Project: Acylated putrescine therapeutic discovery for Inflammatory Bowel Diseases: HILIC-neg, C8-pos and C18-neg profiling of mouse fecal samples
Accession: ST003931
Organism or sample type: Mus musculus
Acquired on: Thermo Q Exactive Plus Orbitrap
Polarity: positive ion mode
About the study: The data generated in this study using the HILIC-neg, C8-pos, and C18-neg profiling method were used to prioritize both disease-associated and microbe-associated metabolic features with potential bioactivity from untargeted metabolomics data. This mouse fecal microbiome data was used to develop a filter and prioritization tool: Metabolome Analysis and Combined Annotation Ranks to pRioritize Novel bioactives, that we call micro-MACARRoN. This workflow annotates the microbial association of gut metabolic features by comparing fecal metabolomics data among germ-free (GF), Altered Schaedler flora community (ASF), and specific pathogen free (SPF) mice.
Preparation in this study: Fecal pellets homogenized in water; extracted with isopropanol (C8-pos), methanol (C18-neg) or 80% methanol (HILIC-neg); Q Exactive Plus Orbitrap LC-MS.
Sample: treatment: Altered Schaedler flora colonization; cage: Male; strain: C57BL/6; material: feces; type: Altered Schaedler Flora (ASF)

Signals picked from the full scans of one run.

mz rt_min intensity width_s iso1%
554.246 3.77 7.8e5 3 25
1097.537 3.77 5.5e5 2 64
690.464 3.77 4.4e5 3 29
351.215 3.77 3.4e5 5 -
622.234 3.77 3.1e5 3 36
514.292 3.77 2.5e5 6 41
571.350 3.77 2.2e5 4 -
397.306 3.78 4.1e5 7 23
263.125 3.78 4.0e5 5 -
422.171 3.78 2.8e5 2 -
509.309 3.78 2.4e5 4 -
283.190 3.78 2.3e5 9 -
414.322 3.78 9.3e5 3 26
227.201 3.78 3.6e5 9 -
398.275 3.78 2.7e5 3 42
299.222 3.78 2.3e5 13 -
380.226 3.79 3.2e5 3 33
359.327 3.80 4.8e5 3 25
323.222 3.80 4.3e5 3 16
506.279 3.80 3.8e5 3 28
906.498 3.80 3.2e5 3 64
309.205 3.80 2.9e5 17 -
570.385 3.80 2.9e5 3 29
563.339 3.80 2.8e5 2 -
555.282 3.80 2.5e5 5 -
243.159 3.80 3.9e5 7 -
285.206 3.80 3.2e5 11 -
305.280 3.80 2.3e5 3 -
366.264 3.81 7.3e5 3 25
408.311 3.81 4.8e5 3 22
531.330 3.81 4.3e5 5 28
371.241 3.81 4.1e5 3 -
242.284 3.81 3.3e5 3 -
227.212 3.81 2.3e5 5 -
253.180 3.81 5.5e5 6 17
273.206 3.81 2.6e5 4 -
342.264 3.82 1.1e6 4 20
307.190 3.82 2.4e5 10 -
318.300 3.82 5.5e5 3 19
544.294 3.82 5.0e5 3 -
289.180 3.82 4.7e5 4 19
346.168 3.82 4.4e5 3 -
225.149 3.82 3.3e5 9 -
257.231 3.82 2.7e5 4 -
316.285 3.82 2.4e5 6 -
329.172 3.83 2.8e5 3 -
577.357 3.83 3.1e5 3 -
227.162 3.84 4.2e5 3 -
256.300 3.84 3.6e5 2 -
442.316 3.84 3.4e5 3 -
616.427 3.84 1.2e6 3 33
363.301 3.84 7.6e5 3 21
564.321 3.84 7.0e5 3 35
454.316 3.84 5.5e5 3 -
466.353 3.84 3.7e5 3 31
551.323 3.85 4.1e5 3 37
424.305 3.85 3.9e5 3 -
301.293 3.85 3.6e5 7 -
660.453 3.85 7.8e5 3 34
603.318 3.85 3.4e5 3 -
355.263 3.85 3.4e5 3 33
548.326 3.85 2.4e5 3 -
373.274 3.86 9.1e5 3 24
704.479 3.86 5.3e5 3 33
237.185 3.86 3.1e5 14 -
269.211 3.86 2.3e5 37 -
555.310 3.86 1.2e6 3 34
272.258 3.86 7.9e5 3 -
403.294 3.86 5.1e5 7 29
511.304 3.86 5.0e5 8 -
405.283 3.86 4.5e5 3 43
365.316 3.86 3.5e5 7 25
383.269 3.86 3.1e5 3 49
644.360 3.86 3.0e5 3 46
254.211 3.87 1.1e6 3 -
272.222 3.87 8.8e5 3 14
385.343 3.87 7.7e5 4 30
347.306 3.87 3.1e5 3 -
386.290 3.87 1.0e6 3 22
243.195 3.87 6.2e5 4 16
409.256 3.87 5.9e5 7 31
416.337 3.87 5.6e5 3 40
290.269 3.87 4.9e5 2 -
407.324 3.87 2.9e5 3 28
427.296 3.87 2.9e5 3 63
312.194 3.88 3.6e5 3 -
440.337 3.88 2.5e5 5 37
305.280 3.88 2.4e5 3 -
332.290 3.88 6.3e5 3 19
550.341 3.89 4.8e5 4 35
563.323 3.89 2.5e5 4 -
444.296 3.89 5.7e5 4 28
327.078 3.89 9.7e5 5 -
410.290 3.89 8.1e5 4 22
455.316 3.89 3.3e5 6 -
310.235 3.90 8.8e5 3 17
372.347 3.90 6.2e5 10 27
301.285 3.90 3.2e5 6 -
473.326 3.90 2.6e5 6 32
489.320 3.90 2.3e5 12 -
357.240 3.90 9.7e5 3 22
579.318 3.90 5.7e5 3 35
346.295 3.90 3.9e5 3 -
261.221 3.90 2.8e5 3 -
225.185 3.90 2.5e5 22 -
265.179 3.90 2.4e5 20 -
526.247 3.91 4.0e5 3 34
352.285 3.91 4.2e5 3 26
425.337 3.92 4.4e5 3 26
356.279 3.92 4.4e5 4 -
294.206 3.93 9.4e5 5 18
517.331 3.93 6.6e5 3 31
689.347 3.93 2.8e5 3 46
674.469 3.93 8.8e5 3 39
464.283 3.93 3.5e5 3 -
444.332 3.93 3.5e5 3 33
452.870 3.93 1.3e6 4 11
434.882 3.93 8.9e5 4 14
718.495 3.93 6.4e5 3 36
449.912 3.93 5.9e5 4 -
456.864 3.93 4.2e5 4 -
445.918 3.93 3.3e5 4 -
270.243 3.93 2.8e5 7 -
268.227 3.93 2.7e5 8 -
333.204 3.93 2.6e5 7 -
762.522 3.93 2.5e5 3 -
451.909 3.93 2.3e5 4 -
450.873 3.94 6.7e5 4 -
447.915 3.94 6.6e5 4 -
390.277 3.94 4.1e5 3 56
546.310 3.94 8.5e5 3 27
412.291 3.94 6.6e5 3 37
240.232 3.94 4.4e5 6 -
269.173 3.94 3.9e5 7 -
387.193 3.95 7.2e5 3 23
575.326 3.95 4.2e5 3 32
409.175 3.95 3.8e5 3 25
434.304 3.96 5.2e5 3 45
270.206 3.96 4.4e5 6 17
399.272 3.96 3.4e5 9 22
702.408 3.96 3.2e5 3 -
478.330 3.96 2.4e5 2 53
483.309 3.96 6.2e5 6 41
313.237 3.96 4.2e5 11 23
286.274 3.96 3.4e5 7 -
461.931 3.96 2.5e5 4 -
257.175 3.96 2.4e5 5 -
265.216 3.96 2.2e5 6 -
234.162 3.98 1.0e6 4 -
236.159 3.98 3.2e5 3 -
587.287 3.98 3.1e5 5 42
256.144 3.98 2.4e5 4 -
453.369 3.98 9.2e5 5 31
439.353 3.99 7.1e5 3 28
308.220 4.00 2.5e5 7 -
408.395 4.01 3.4e5 5 24
295.227 4.01 8.9e5 9 18
330.264 4.01 7.7e5 6 18
525.307 4.01 3.6e5 3 35
411.328 4.01 3.0e5 7 -
384.395 4.01 2.4e5 6 -
946.529 4.02 1.3e6 3 60
235.169 4.02 1.3e6 5 17
335.219 4.02 9.4e5 7 21
367.246 4.02 7.5e5 7 22
397.285 4.02 5.1e5 3 55
327.253 4.02 4.9e5 4 21
493.281 4.02 3.2e5 4 26
412.306 4.02 3.2e5 6 -
388.342 4.02 8.9e5 7 23
419.299 4.02 7.1e5 4 42
441.312 4.02 6.8e5 3 49
732.511 4.02 5.9e5 4 40
402.231 4.02 4.4e5 3 22
331.188 4.02 3.3e5 5 20
776.537 4.02 3.3e5 3 44
463.325 4.02 6.3e5 3 60
357.279 4.02 4.3e5 3 29
291.195 4.02 3.7e5 5 20
221.117 4.03 1.3e6 4 14
410.324 4.03 1.1e6 8 -
238.144 4.03 8.1e5 4 -
485.338 4.03 4.2e5 3 53
358.295 4.03 2.9e5 6 -
458.348 4.03 4.4e5 3 37
346.332 4.03 3.2e5 3 -
297.082 4.03 3.1e5 5 -
507.351 4.03 2.8e5 3 64
228.269 4.04 1.0e6 7 19
344.316 4.04 4.8e5 8 23
364.284 4.04 2.5e5 11 26
394.295 4.05 5.6e5 6 26
409.343 4.05 4.5e5 3 27
517.350 4.05 3.9e5 11 -
313.144 4.05 2.2e5 5 -
286.238 4.05 3.8e5 7 17
306.204 4.05 3.1e5 7 -
391.246 4.06 1.2e6 5 22
508.273 4.06 4.2e5 4 22
223.064 4.06 5.7e5 5 -
